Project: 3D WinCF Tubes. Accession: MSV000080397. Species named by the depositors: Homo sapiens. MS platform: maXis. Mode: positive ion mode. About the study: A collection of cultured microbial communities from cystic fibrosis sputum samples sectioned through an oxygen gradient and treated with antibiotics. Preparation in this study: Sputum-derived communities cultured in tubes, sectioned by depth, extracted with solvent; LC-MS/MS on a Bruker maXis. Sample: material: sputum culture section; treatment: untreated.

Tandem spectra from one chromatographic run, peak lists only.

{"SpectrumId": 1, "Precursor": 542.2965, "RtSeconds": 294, "m_z": [136.0730, 136.1014, 171.1467, 199.1408, 235.1404, 236.1454, 263.1376, 264.1407, 299.1345, 300.1378, 327.1295, 353.1775, 362.2072, 426.1973], "rel": [1000, 138, 195, 144, 810, 288, 973, 178, 357, 139, 411, 160, 235, 224]}

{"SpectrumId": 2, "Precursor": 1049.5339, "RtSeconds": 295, "m_z": [188.8288, 199.1305, 230.1093, 235.1424, 263.1363, 296.1562, 362.2045, 426.2018, 427.2014, 497.2808, 525.2665, 526.2696, 526.9794, 548.2505], "rel": [131, 105, 100, 120, 151, 111, 267, 211, 214, 249, 1000, 323, 114, 182]}

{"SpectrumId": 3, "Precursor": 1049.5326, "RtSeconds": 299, "m_z": [171.1435, 263.1402, 317.1862, 327.1292, 328.1387, 362.2050, 362.2602, 426.2018, 427.2039, 497.2740, 498.2726, 525.2716, 526.2758, 547.2527], "rel": [85, 97, 70, 126, 84, 426, 94, 273, 192, 273, 92, 1000, 417, 254]}

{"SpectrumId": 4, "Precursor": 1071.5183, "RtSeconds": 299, "m_z": [340.9586, 362.1976, 381.1805, 497.2775, 525.2707, 526.2707, 527.3000, 542.2383, 544.2410, 547.2515, 548.2504, 549.2564, 878.1147, 943.9630], "rel": [45, 66, 45, 38, 137, 185, 70, 38, 61, 1000, 296, 95, 38, 40]}

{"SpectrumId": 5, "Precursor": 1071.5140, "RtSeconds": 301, "m_z": [189.0771, 200.1441, 462.2691, 497.2809, 498.2763, 525.2681, 526.2720, 527.2725, 544.7315, 547.2511, 548.2533, 548.3577, 943.9927, 1049.6375], "rel": [46, 43, 44, 72, 48, 126, 218, 50, 47, 1000, 166, 48, 59, 44]}

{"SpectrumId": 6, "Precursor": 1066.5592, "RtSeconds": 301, "m_z": [84.0562, 263.1337, 362.2068, 426.2037, 497.2698, 498.2787, 525.2680, 526.2760, 527.2745, 535.6894, 542.2983, 547.2521, 548.2463, 1045.7831], "rel": [102, 123, 150, 141, 117, 82, 1000, 591, 145, 82, 102, 372, 132, 79]}

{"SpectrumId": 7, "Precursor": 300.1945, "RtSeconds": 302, "m_z": [86.0907, 99.0501, 157.0737, 159.0650, 172.0709, 173.0805, 184.0709, 185.0586, 188.0709, 192.0851, 197.1500, 223.0620, 284.1973, 300.1929], "rel": [143, 175, 147, 586, 661, 165, 235, 143, 193, 143, 201, 163, 392, 1000]}

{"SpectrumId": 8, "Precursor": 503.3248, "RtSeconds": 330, "m_z": [159.0643, 244.1678, 244.2126, 245.1696, 246.1727, 260.1621, 261.0830, 261.1658, 262.1642], "rel": [65, 1000, 46, 176, 36, 702, 34, 119, 35]}

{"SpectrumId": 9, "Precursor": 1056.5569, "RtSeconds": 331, "m_z": [136.0496, 258.1562, 340.1964, 346.2175, 362.2047, 385.2126, 386.2227, 449.2159, 520.2894, 521.2983, 522.3061, 548.2874, 549.2850, 570.2625], "rel": [96, 116, 108, 103, 120, 127, 104, 230, 288, 215, 96, 1000, 215, 96]}

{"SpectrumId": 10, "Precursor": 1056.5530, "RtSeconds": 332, "m_z": [286.1500, 350.1463, 362.2075, 385.2193, 410.2073, 449.2115, 509.2730, 520.2939, 521.2965, 547.2240, 548.1900, 548.2839, 549.2906, 571.2700], "rel": [148, 176, 121, 391, 167, 333, 142, 328, 177, 147, 118, 1000, 478, 109]}

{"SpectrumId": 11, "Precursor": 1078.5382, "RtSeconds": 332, "m_z": [363.2057, 510.2733, 511.2855, 531.2550, 532.2592, 533.2567, 548.2133, 548.2845, 549.2844, 570.2665, 571.0488, 571.2692, 572.2693, 573.2789], "rel": [63, 88, 69, 308, 223, 73, 62, 177, 219, 1000, 71, 383, 156, 88]}

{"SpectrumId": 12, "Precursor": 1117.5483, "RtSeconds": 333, "m_z": [449.2220, 520.2954, 532.2552, 548.2847, 549.2877, 549.3910, 550.2856, 567.7656, 570.2675, 570.3318, 571.2685, 572.2739, 573.2831, 574.8645], "rel": [46, 51, 69, 256, 140, 55, 106, 60, 1000, 82, 371, 109, 46, 44]}

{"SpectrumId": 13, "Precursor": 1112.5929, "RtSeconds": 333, "m_z": [203.1026, 254.1399, 309.1904, 362.2103, 385.2219, 520.2855, 521.2900, 531.2582, 548.2851, 549.2891, 550.2879, 570.2661, 571.2636, 606.2827], "rel": [63, 73, 69, 64, 87, 84, 131, 93, 1000, 253, 89, 719, 92, 63]}

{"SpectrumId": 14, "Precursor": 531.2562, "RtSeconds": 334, "m_z": [86.0934, 136.0688, 171.1550, 248.1478, 251.0120, 260.1647, 263.1295, 274.2709, 274.3230, 284.1422, 341.2155, 356.1935, 487.1065, 531.2575], "rel": [64, 76, 71, 73, 64, 67, 70, 74, 69, 107, 69, 73, 69, 1000]}

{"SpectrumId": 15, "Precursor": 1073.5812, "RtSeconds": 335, "m_z": [159.0846, 362.2105, 411.2150, 449.2165, 509.2721, 510.2722, 521.2888, 526.3037, 531.2574, 548.2846, 549.2883, 550.2930, 570.2678, 571.2735], "rel": [71, 77, 95, 71, 261, 169, 79, 60, 218, 1000, 698, 71, 471, 61]}

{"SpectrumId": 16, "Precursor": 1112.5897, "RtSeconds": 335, "m_z": [350.1445, 385.2219, 449.2130, 520.2910, 521.2861, 548.2850, 548.3453, 549.2887, 550.2875, 570.2686, 571.2853], "rel": [31, 44, 56, 94, 31, 1000, 44, 388, 41, 277, 64]}

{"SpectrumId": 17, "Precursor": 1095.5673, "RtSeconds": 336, "m_z": [159.0880, 286.1536, 322.1542, 350.1511, 385.2207, 404.1999, 449.2138, 450.2193, 478.2149, 520.2869, 521.2866, 548.2847, 549.2876, 550.2958], "rel": [84, 113, 45, 93, 216, 58, 180, 68, 46, 210, 58, 1000, 445, 62]}

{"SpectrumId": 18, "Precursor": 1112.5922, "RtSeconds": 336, "m_z": [362.2074, 449.2164, 520.2897, 548.2863, 549.2882, 550.2958, 567.2576, 570.2684, 571.2700], "rel": [30, 52, 74, 1000, 309, 54, 36, 350, 73]}

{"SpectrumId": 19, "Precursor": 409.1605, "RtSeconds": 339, "m_z": [105.0666, 109.0944, 123.1079, 130.0679, 184.0730, 196.1010, 198.1301, 201.1186, 222.1812, 225.1423, 255.0217, 289.0998, 317.2294, 409.1616], "rel": [94, 71, 75, 110, 64, 69, 75, 67, 106, 78, 79, 73, 70, 1000]}

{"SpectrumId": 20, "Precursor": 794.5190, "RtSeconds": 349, "m_z": [258.1821, 259.1849, 260.1611, 280.1641, 281.1673, 282.1451, 539.3131, 555.2866, 556.2902, 557.2643, 558.2755, 573.2950, 575.2799, 576.2822], "rel": [519, 101, 347, 1000, 212, 123, 56, 117, 76, 212, 59, 86, 245, 117]}

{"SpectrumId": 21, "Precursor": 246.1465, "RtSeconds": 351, "m_z": [120.0384, 124.0798, 130.0682, 146.0561, 147.0646, 158.0557, 159.0649, 175.0601, 175.0887, 176.0635, 188.0686, 244.1248, 244.1664, 246.1457], "rel": [179, 127, 188, 457, 281, 130, 230, 1000, 112, 252, 136, 112, 304, 390]}

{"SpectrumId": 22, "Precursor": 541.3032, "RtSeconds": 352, "m_z": [136.0718, 235.1479, 258.1872, 261.1567, 268.1640, 270.1862, 274.1801, 280.1642, 281.1688, 282.1428, 282.1775, 283.1436, 286.1793, 311.1375], "rel": [213, 107, 172, 104, 172, 350, 169, 506, 218, 1000, 104, 296, 212, 184]}

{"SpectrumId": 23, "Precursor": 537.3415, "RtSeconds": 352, "m_z": [185.1601, 235.1394, 247.1378, 249.1615, 260.1629, 262.1699, 274.1760, 275.1817, 276.1535, 276.1831, 277.1489, 280.1640, 282.1453, 284.1534], "rel": [233, 131, 112, 127, 127, 126, 433, 834, 251, 154, 133, 1000, 692, 105]}

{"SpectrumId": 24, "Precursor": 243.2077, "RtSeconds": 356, "m_z": [105.0280, 105.0606, 118.0568, 133.0535, 144.0629, 146.0555, 147.0638, 158.0572, 159.0632, 172.0766, 172.1152, 173.0822, 175.0608, 189.0694], "rel": [161, 154, 147, 159, 147, 385, 402, 193, 1000, 366, 171, 176, 732, 164]}

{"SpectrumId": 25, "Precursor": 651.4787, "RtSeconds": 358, "m_z": [247.1499, 319.2207, 336.3310, 337.2324, 338.1928, 338.2336, 359.2164, 395.2098, 417.1594, 444.2450, 452.1064, 551.1769, 599.4443, 623.4066], "rel": [63, 123, 70, 1000, 66, 556, 63, 60, 69, 56, 63, 57, 56, 53]}

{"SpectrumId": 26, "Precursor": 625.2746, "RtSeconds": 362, "m_z": [86.0937, 98.9798, 136.9984, 137.1287, 155.0072, 229.0431, 234.9765, 247.0563, 291.0017, 299.2560, 300.2583, 433.2327, 437.1935, 525.1200], "rel": [73, 93, 57, 64, 117, 94, 82, 71, 57, 1000, 245, 63, 209, 62]}

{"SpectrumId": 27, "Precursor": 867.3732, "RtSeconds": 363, "m_z": [437.1944, 453.1662, 454.1696, 455.1646], "rel": [73, 1000, 220, 106]}

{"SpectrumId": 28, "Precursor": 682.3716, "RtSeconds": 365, "m_z": [160.1004, 268.1664, 269.1703, 270.1819, 271.1352, 271.1868, 437.1907], "rel": [32, 1000, 216, 760, 37, 79, 88]}

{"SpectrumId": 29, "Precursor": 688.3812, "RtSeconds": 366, "m_z": [270.1815, 271.1852, 274.1777, 275.1806], "rel": [113, 74, 1000, 167]}

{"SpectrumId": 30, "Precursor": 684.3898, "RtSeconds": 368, "m_z": [268.1687, 270.1831, 271.1861, 272.1993, 274.1784], "rel": [64, 339, 70, 124, 1000]}

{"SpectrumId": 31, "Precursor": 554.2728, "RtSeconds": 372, "m_z": [140.0721, 188.1547, 189.0939, 248.1325, 270.1846, 272.1960, 284.1999, 284.2365, 285.2008, 296.1579, 437.1870, 438.1942, 526.2736, 554.2728], "rel": [189, 73, 72, 69, 137, 139, 713, 101, 86, 95, 160, 86, 69, 1000]}

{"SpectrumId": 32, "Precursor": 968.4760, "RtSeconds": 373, "m_z": [268.6988, 296.1149, 299.2552, 300.2610, 312.2566, 415.2218, 422.2713, 437.1909, 438.1924, 440.2731, 441.2770, 462.2652, 554.2719, 555.2755], "rel": [80, 113, 941, 319, 87, 95, 131, 1000, 486, 245, 89, 89, 727, 193]}

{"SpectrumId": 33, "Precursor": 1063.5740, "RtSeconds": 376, "m_z": [159.0903, 199.1393, 258.1526, 286.1521, 334.1526, 385.2206, 386.2248, 433.2191, 434.2257, 504.2981, 532.2898, 533.2943, 534.2944, 534.3426], "rel": [115, 120, 91, 168, 95, 290, 92, 223, 199, 289, 1000, 346, 103, 79]}

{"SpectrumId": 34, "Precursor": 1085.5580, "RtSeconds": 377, "m_z": [275.7574, 299.2553, 338.2662, 504.3010, 532.2924, 533.2899, 539.2020, 554.2731, 555.2770, 556.2790, 557.2191, 593.2798, 745.7769, 1043.4910], "rel": [54, 55, 64, 78, 98, 194, 57, 1000, 363, 165, 62, 59, 56, 58]}

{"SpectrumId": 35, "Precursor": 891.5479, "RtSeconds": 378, "m_z": [294.1833, 299.2561, 311.2542, 312.2623, 422.2678, 423.2601, 434.2632, 435.2858, 440.2744, 441.2783, 452.2748, 453.2755, 462.2567, 704.4287], "rel": [117, 388, 420, 161, 155, 120, 372, 128, 1000, 214, 906, 308, 194, 124]}

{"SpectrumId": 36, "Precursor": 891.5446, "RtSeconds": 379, "m_z": [283.0175, 294.1764, 299.2543, 300.2560, 311.2556, 422.2604, 434.2612, 440.2766, 441.2761, 452.2733, 453.2786, 454.2868, 462.2565, 554.2564], "rel": [145, 142, 368, 196, 286, 125, 402, 723, 173, 1000, 141, 127, 216, 130]}

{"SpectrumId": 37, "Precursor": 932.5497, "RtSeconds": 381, "m_z": [173.1294, 299.2561, 300.2613, 422.2654, 423.2778, 437.1908, 438.1913, 440.2762, 441.2801, 462.2620, 463.2589, 493.2484, 515.2636, 516.2613], "rel": [139, 1000, 150, 277, 159, 638, 177, 797, 262, 190, 163, 142, 540, 350]}

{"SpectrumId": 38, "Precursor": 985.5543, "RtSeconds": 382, "m_z": [199.1429, 219.1420, 247.1394, 267.1507, 330.1656, 346.2119, 394.2114, 395.2084, 465.2843, 493.2813, 494.2816, 495.2841, 515.2584, 951.4912], "rel": [172, 274, 236, 214, 163, 484, 565, 268, 777, 1000, 567, 168, 227, 185]}

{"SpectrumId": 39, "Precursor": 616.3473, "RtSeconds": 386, "m_z": [130.0649, 171.0876, 184.0623, 184.1093, 198.1245, 199.1482, 210.1279, 238.1197, 288.1951, 309.1953, 327.3413, 332.1557, 390.2139, 453.2842], "rel": [155, 166, 183, 368, 1000, 158, 280, 204, 303, 128, 182, 144, 185, 213]}

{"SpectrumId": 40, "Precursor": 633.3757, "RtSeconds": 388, "m_z": [136.0721, 184.1107, 198.1256, 199.1293, 210.1246, 235.1392, 326.2201, 332.1594, 337.1872, 354.2184, 362.3203, 390.2189, 453.2790, 588.3568], "rel": [287, 337, 1000, 205, 308, 109, 274, 142, 158, 101, 106, 110, 184, 132]}

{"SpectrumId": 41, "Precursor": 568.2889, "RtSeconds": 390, "m_z": [89.0535, 184.0751, 243.0952, 268.8560, 282.2750, 283.2825, 286.2142, 286.2750, 296.1668, 296.1987, 298.2137, 300.1661, 359.2198, 568.2886], "rel": [118, 125, 135, 112, 126, 119, 602, 133, 242, 142, 152, 116, 135, 1000]}

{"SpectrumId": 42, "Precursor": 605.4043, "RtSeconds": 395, "m_z": [290.9990, 298.2292, 302.2090, 306.1775, 308.1937, 309.1976, 310.2077, 320.1953, 321.2005, 325.3140, 422.2419, 432.2556, 506.2852, 566.3405], "rel": [198, 184, 468, 329, 907, 396, 241, 1000, 354, 184, 210, 207, 193, 184]}

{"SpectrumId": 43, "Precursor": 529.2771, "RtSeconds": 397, "m_z": [118.9009, 146.9766, 222.1432, 248.2018, 258.1665, 269.1592, 274.1823, 310.3038, 317.2019, 320.1901, 324.1901, 471.2556, 492.2241, 529.2788], "rel": [133, 176, 146, 129, 159, 146, 127, 137, 127, 131, 238, 197, 129, 1000]}

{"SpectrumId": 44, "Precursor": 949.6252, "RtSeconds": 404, "m_z": [184.0704, 186.1232, 349.1419, 433.2403, 455.2926, 463.7714, 475.2117, 496.2051, 496.3356, 497.3425, 497.3865, 498.2536, 498.3507, 518.3229], "rel": [90, 58, 69, 69, 95, 81, 59, 70, 1000, 248, 88, 171, 78, 127]}

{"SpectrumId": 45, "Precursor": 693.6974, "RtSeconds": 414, "m_z": [190.0767, 206.8455, 211.2287, 319.2180, 319.2619, 336.3222, 341.3522, 342.2158, 342.3563, 353.3519, 353.3964, 354.3516, 399.2994, 459.2491], "rel": [189, 133, 148, 162, 127, 171, 853, 125, 303, 1000, 148, 385, 131, 129]}

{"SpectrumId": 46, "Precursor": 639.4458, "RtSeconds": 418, "m_z": [133.0815, 144.0722, 177.1063, 177.1297, 199.1162, 319.2151, 320.1819, 341.3483, 342.3509, 367.3667, 368.3647, 376.7377, 389.3530, 525.2714], "rel": [419, 153, 579, 155, 168, 157, 153, 696, 181, 1000, 334, 177, 212, 166]}

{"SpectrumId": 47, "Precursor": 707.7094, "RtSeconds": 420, "m_z": [180.0466, 184.0667, 255.1706, 266.0656, 324.3206, 341.3513, 342.2363, 343.3522, 367.3641, 367.4229, 368.3703, 369.3740, 389.3489, 570.1976], "rel": [79, 158, 80, 77, 75, 594, 110, 124, 1000, 72, 202, 87, 110, 82]}

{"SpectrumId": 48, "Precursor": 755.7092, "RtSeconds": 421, "m_z": [184.0701, 367.3657, 389.3490, 390.3508], "rel": [365, 44, 1000, 274]}

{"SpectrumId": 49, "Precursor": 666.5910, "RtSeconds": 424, "m_z": [129.0993, 177.0188, 298.2131, 300.2305, 301.2339, 327.9334, 341.3062, 349.3201, 350.3401, 364.3316, 367.2563, 367.3658, 368.3688, 389.3459], "rel": [55, 74, 78, 1000, 312, 56, 69, 53, 126, 54, 53, 751, 221, 53]}

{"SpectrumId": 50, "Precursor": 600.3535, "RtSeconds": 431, "m_z": [120.0774, 130.0605, 184.1068, 198.1249, 199.1372, 210.1248, 300.2330, 302.2092, 309.2017, 321.2369, 337.1922, 341.3022, 374.2227, 375.2174], "rel": [182, 139, 267, 1000, 316, 188, 197, 175, 144, 137, 136, 169, 209, 148]}

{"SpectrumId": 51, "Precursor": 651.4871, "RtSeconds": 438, "m_z": [94.9563, 129.0971, 275.7146, 290.9349, 324.1573, 324.2289, 326.2458, 327.2488, 328.2546, 328.2908, 346.8427, 348.2361, 437.2051, 538.2855], "rel": [42, 47, 50, 43, 45, 77, 1000, 280, 130, 41, 47, 47, 41, 64]}

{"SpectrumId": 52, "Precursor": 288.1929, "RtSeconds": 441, "m_z": [104.0471, 146.0559, 147.0636, 148.0709, 162.0519, 172.0723, 175.0593, 176.0650, 186.0504, 188.0661, 189.0710, 202.0823, 286.2147, 288.1925], "rel": [62, 194, 280, 64, 61, 68, 989, 242, 138, 331, 135, 69, 62, 1000]}

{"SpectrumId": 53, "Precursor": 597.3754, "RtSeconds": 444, "m_z": [133.0826, 139.1472, 184.0684, 221.1453, 275.0579, 275.1205, 287.1764, 301.1335, 319.2219, 320.2248, 321.2370, 341.2011, 415.2568, 595.3813], "rel": [122, 50, 49, 50, 60, 62, 45, 201, 1000, 206, 66, 59, 66, 62]}

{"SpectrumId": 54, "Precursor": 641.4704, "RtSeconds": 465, "m_z": [116.0627, 184.0736, 272.8959, 321.2383, 340.2641, 341.1884, 342.1602, 342.3292, 343.2197, 344.2214, 344.2575, 345.2051, 501.2745, 638.3809], "rel": [44, 64, 45, 151, 68, 51, 45, 54, 1000, 140, 89, 48, 45, 50]}

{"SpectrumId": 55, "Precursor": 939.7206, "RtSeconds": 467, "m_z": [321.2333, 342.2115, 343.2202, 343.8573, 344.2252, 345.2264, 441.2876, 534.9492, 593.3079, 641.4689, 642.4687, 701.0553, 794.5448, 937.6520], "rel": [111, 60, 1000, 68, 241, 69, 61, 66, 71, 114, 59, 73, 60, 60]}

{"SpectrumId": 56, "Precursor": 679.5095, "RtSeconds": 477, "m_z": [99.9466, 154.9361, 161.0907, 184.0699, 211.1290, 233.1136, 321.2360, 339.2361, 363.2522, 381.2583, 381.3518, 382.2638, 428.9314, 429.3020], "rel": [52, 50, 56, 100, 132, 52, 83, 51, 58, 1000, 55, 171, 63, 62]}

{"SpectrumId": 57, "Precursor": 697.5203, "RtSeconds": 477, "m_z": [45.9839, 96.0833, 145.1267, 184.0680, 185.1130, 211.1304, 299.6906, 323.2633, 337.1011, 378.2795, 381.2598, 381.3125, 382.2624, 383.2673], "rel": [53, 57, 55, 79, 58, 124, 58, 51, 53, 59, 1000, 68, 251, 126]}

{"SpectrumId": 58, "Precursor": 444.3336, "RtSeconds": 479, "m_z": [95.0821, 104.1029, 104.9871, 142.0180, 145.1312, 174.0450, 245.8826, 261.1241, 281.1743, 299.1828, 321.1716, 323.1304, 442.3823, 444.3312], "rel": [138, 163, 180, 143, 163, 170, 141, 170, 153, 143, 146, 141, 146, 1000]}

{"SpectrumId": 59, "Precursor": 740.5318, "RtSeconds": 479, "m_z": [123.1100, 184.0700, 186.0731, 206.1310, 380.2882, 381.2568, 382.2643, 433.2356, 480.3556, 549.4815, 601.5135, 603.5331, 605.5607, 740.5219], "rel": [63, 162, 69, 68, 75, 1000, 311, 89, 159, 80, 69, 101, 64, 65]}

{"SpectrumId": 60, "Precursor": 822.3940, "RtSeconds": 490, "m_z": [146.9814, 151.1047, 155.1761, 184.0706, 185.0723, 247.2345, 313.1954, 368.3315, 399.1442, 424.8976, 469.9910, 634.5879, 820.4006, 822.3904], "rel": [140, 150, 123, 823, 154, 123, 125, 131, 162, 123, 152, 144, 175, 1000]}

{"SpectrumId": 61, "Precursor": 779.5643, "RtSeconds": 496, "m_z": [146.9782, 184.0695, 237.1371, 395.2742, 396.2801, 397.2770, 402.2739, 407.2745, 408.2766, 409.2738, 597.4842, 599.4959, 721.4783, 723.4877], "rel": [169, 187, 96, 779, 344, 90, 76, 1000, 421, 130, 74, 86, 74, 100]}

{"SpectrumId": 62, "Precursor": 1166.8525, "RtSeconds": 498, "m_z": [591.1755, 597.4709, 599.5020, 721.4821, 722.4712, 723.4899, 725.5745, 780.5491, 781.5607, 782.5671, 783.5687, 784.5806, 785.5848, 785.6408], "rel": [101, 104, 89, 116, 96, 188, 141, 891, 282, 1000, 339, 236, 92, 116]}

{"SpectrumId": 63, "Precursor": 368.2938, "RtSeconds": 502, "m_z": [66.9119, 116.8804, 159.0650, 172.0723, 173.0781, 186.0094, 186.0893, 187.0901, 215.1705, 229.1391, 291.2064, 324.3253, 325.3163, 368.2939], "rel": [40, 43, 176, 289, 76, 38, 52, 48, 38, 46, 39, 60, 48, 1000]}

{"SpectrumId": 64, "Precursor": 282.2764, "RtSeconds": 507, "m_z": [91.0490, 187.0817, 193.0760, 194.0820, 200.0816, 201.0888, 206.0810, 207.0868, 208.0980, 213.0870, 214.0958, 215.1027, 221.1016, 222.1119], "rel": [187, 151, 150, 337, 309, 157, 392, 1000, 367, 188, 499, 334, 232, 550]}

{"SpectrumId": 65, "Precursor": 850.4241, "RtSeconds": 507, "m_z": [104.1049, 181.1234, 184.0714, 407.2831, 417.0580, 519.2587, 591.5468, 607.2217, 608.2226, 781.5605, 794.6175, 807.9978, 848.4190, 850.4272], "rel": [135, 142, 234, 148, 135, 219, 148, 170, 137, 219, 155, 139, 161, 1000]}

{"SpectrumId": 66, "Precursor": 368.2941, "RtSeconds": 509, "m_z": [88.0749, 90.0561, 131.0493, 149.0712, 158.0921, 159.0663, 160.0673, 172.0745, 173.0797, 186.0885, 187.0915, 200.1056, 201.1118, 368.2944], "rel": [78, 80, 74, 69, 77, 213, 74, 275, 151, 173, 77, 72, 74, 1000]}

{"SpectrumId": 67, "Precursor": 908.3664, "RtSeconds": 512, "m_z": [120.0807, 149.1295, 209.1190, 283.0178, 378.0477, 519.3409, 627.5361, 629.5421, 782.1328, 782.5651, 904.3703, 905.3714, 906.3624, 908.3634], "rel": [204, 178, 204, 249, 254, 183, 421, 288, 183, 215, 225, 343, 875, 1000]}

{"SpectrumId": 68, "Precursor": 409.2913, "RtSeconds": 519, "m_z": [182.0814, 195.0874, 407.3408, 409.2911], "rel": [216, 61, 1000, 30]}

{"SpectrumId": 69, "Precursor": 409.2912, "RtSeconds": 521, "m_z": [182.0819, 183.0804, 184.0675, 195.0903, 211.1284, 264.2599, 407.3394, 409.2908], "rel": [162, 55, 55, 50, 31, 31, 1000, 41]}

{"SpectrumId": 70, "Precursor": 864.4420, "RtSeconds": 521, "m_z": [184.0702, 225.1307, 230.1384, 322.1063, 603.5303, 605.5468, 606.5479, 667.2523, 676.6338, 782.5548, 810.5692, 861.5591, 862.4417, 864.4405], "rel": [195, 138, 126, 117, 224, 299, 123, 122, 100, 127, 131, 130, 130, 1000]}

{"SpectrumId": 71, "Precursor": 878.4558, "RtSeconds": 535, "m_z": [85.9827, 127.8508, 184.0693, 184.0984, 265.9878, 268.0017, 275.1994, 283.9934, 299.2530, 603.5236, 605.5394, 690.6409, 876.4382, 878.4551], "rel": [190, 212, 332, 196, 332, 283, 190, 242, 215, 245, 446, 196, 500, 1000]}

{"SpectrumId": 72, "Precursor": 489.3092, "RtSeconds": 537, "m_z": [90.0502, 105.0664, 125.0696, 147.1129, 172.0677, 175.0823, 200.0652, 273.2206, 354.1136, 371.3278, 419.2345, 443.3187, 486.3777, 489.3086], "rel": [109, 129, 105, 108, 114, 100, 109, 105, 98, 101, 155, 95, 92, 1000]}

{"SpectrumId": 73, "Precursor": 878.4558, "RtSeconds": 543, "m_z": [146.9796, 184.0697, 283.9925, 306.0071, 313.2726, 603.5352, 690.6474, 782.6374, 810.5931, 811.6255, 819.6187, 850.7444, 876.4644, 878.4564], "rel": [128, 248, 222, 94, 94, 222, 124, 98, 156, 110, 193, 101, 104, 1000]}

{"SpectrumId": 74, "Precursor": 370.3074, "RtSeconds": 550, "m_z": [105.0629, 123.1121, 125.0408, 159.0644, 160.0726, 183.1084, 184.0727, 186.0876, 199.1357, 256.1719, 268.1872, 279.1776, 324.3256, 370.3087], "rel": [136, 122, 102, 201, 190, 92, 90, 92, 92, 109, 92, 104, 119, 1000]}

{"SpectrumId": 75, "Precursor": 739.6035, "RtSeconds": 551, "m_z": [146.9758, 164.0044, 184.0707, 185.0736, 186.0783, 381.2954, 381.3727, 382.2986, 385.2343, 537.5303, 559.4554, 599.4997, 683.4890, 735.5609], "rel": [44, 54, 341, 66, 42, 1000, 32, 235, 36, 44, 42, 54, 67, 31]}

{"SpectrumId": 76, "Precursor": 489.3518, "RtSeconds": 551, "m_z": [73.0216, 95.0841, 136.0688, 137.1283, 149.1340, 163.0924, 184.0713, 211.1242, 227.0912, 238.1819, 242.1035, 244.1741, 301.2109, 302.2147], "rel": [100, 91, 109, 98, 118, 91, 89, 254, 103, 95, 91, 94, 1000, 425]}

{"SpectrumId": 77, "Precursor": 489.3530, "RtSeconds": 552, "m_z": [109.0923, 135.0782, 137.1308, 179.1118, 211.1273, 212.1248, 247.0625, 266.7181, 301.2113, 302.2167, 311.1651, 321.1219, 378.2830, 489.3549], "rel": [52, 56, 74, 66, 355, 137, 70, 57, 1000, 205, 53, 94, 54, 84]}

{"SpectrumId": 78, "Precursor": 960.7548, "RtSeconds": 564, "m_z": [117.0911, 140.0611, 211.1246, 212.1327, 230.1547, 303.2338, 304.2368, 366.2898, 491.3689, 491.4547, 492.3726, 794.6629, 809.5728, 810.6100], "rel": [146, 148, 548, 296, 136, 485, 151, 141, 1000, 160, 779, 169, 144, 151]}

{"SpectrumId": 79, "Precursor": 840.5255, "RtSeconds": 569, "m_z": [109.0239, 125.0189, 146.9776, 184.0702, 185.0729, 198.1134, 211.0783, 579.5501, 723.4918, 780.5567, 782.5627, 783.5708, 837.7265, 838.6278], "rel": [114, 109, 134, 1000, 198, 107, 138, 112, 157, 155, 536, 232, 126, 147]}

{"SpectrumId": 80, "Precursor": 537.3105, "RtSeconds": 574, "m_z": [105.0689, 111.0533, 173.0897, 173.1394, 175.1147, 185.1106, 243.2037, 282.2807, 283.2884, 291.1966, 332.2901, 333.3055, 430.3413, 537.3073], "rel": [156, 163, 130, 148, 134, 130, 167, 211, 143, 148, 134, 132, 170, 1000]}

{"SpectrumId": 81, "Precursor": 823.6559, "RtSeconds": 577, "m_z": [86.0898, 184.0705, 185.0453, 282.9909, 423.3197, 423.3693, 424.3234, 441.3386, 563.3409, 577.5418, 603.3790, 682.5745, 758.5180, 821.5070], "rel": [121, 369, 71, 69, 1000, 164, 280, 165, 65, 80, 72, 66, 65, 68]}

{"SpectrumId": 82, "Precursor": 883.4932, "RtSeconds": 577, "m_z": [184.0707, 188.9900, 198.8640, 227.7690, 283.0185, 284.0010, 305.9766, 322.0046, 603.5328, 605.5458, 627.5416, 701.6508, 825.2754, 883.5056], "rel": [479, 137, 156, 133, 150, 137, 1000, 129, 222, 279, 194, 131, 141, 283]}

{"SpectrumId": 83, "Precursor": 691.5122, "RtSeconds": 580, "m_z": [117.0866, 140.0655, 171.0967, 184.0728, 255.1677, 307.1871, 326.1680, 347.2534, 377.2975, 397.2156, 673.0338, 688.4844, 689.4870, 691.5069], "rel": [194, 136, 138, 1000, 166, 144, 144, 144, 142, 188, 166, 196, 412, 672]}

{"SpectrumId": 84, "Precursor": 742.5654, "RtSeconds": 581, "m_z": [146.9768, 164.0052, 184.0707, 265.2508, 308.2888, 577.5158, 600.5050, 603.5328, 604.5333, 605.5516, 683.4970, 684.4891, 740.5141, 742.5621], "rel": [112, 146, 1000, 133, 110, 136, 85, 702, 279, 345, 252, 160, 98, 182]}

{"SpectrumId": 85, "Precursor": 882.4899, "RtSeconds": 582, "m_z": [102.0885, 117.0845, 139.1073, 184.0613, 242.2832, 283.0130, 305.9801, 306.9803, 341.3113, 552.4988, 603.5297, 605.5565, 880.4937, 882.4938], "rel": [173, 165, 201, 167, 167, 309, 1000, 454, 170, 175, 312, 356, 178, 502]}

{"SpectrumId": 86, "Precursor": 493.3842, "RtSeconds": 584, "m_z": [70.9637, 92.9330, 163.8347, 184.0731, 211.1278, 229.1811, 243.0728, 260.1552, 307.3022, 362.1878, 363.1702, 400.3243, 431.3551, 493.3794], "rel": [145, 125, 132, 127, 1000, 125, 123, 123, 121, 132, 127, 130, 127, 479]}

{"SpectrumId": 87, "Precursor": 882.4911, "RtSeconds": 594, "m_z": [283.0146, 289.9866, 303.9760, 305.9777, 306.0147, 306.9793, 325.0065, 578.5150, 603.5239, 604.5328, 605.5515, 606.5562, 880.4725, 882.4943], "rel": [381, 166, 181, 1000, 168, 293, 166, 192, 262, 383, 202, 246, 187, 484]}

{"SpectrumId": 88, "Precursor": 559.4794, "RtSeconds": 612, "m_z": [90.9791, 130.0838, 144.0533, 177.1246, 218.1256, 257.1756, 269.2957, 300.2000, 397.2798, 415.2861, 496.2847, 557.4453, 557.5574, 559.4805], "rel": [91, 78, 82, 75, 75, 97, 98, 94, 76, 83, 111, 135, 96, 1000]}

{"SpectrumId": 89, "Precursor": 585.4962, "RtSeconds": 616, "m_z": [99.1119, 101.0669, 133.0629, 145.9977, 166.0540, 175.0280, 177.1102, 194.9980, 293.1915, 313.2807, 341.3601, 413.7249, 545.3576, 585.4955], "rel": [118, 109, 131, 138, 113, 124, 126, 128, 118, 113, 122, 122, 253, 1000]}

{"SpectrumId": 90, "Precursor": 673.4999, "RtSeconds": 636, "m_z": [87.0427, 119.0819, 164.0007, 208.0973, 221.1579, 306.9932, 391.2477, 530.4374, 533.4565, 535.4479, 585.5284, 671.4794, 671.4930, 673.4998], "rel": [221, 226, 211, 174, 208, 189, 288, 179, 365, 216, 228, 201, 191, 1000]}

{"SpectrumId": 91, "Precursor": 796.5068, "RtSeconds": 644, "m_z": [115.0732, 137.0468, 156.1854, 184.0714, 260.1598, 459.2607, 700.6233, 735.5136, 738.5488, 739.5488, 740.5825, 783.5730, 793.4799, 794.5526], "rel": [126, 103, 127, 279, 244, 129, 103, 112, 1000, 567, 202, 99, 141, 148]}
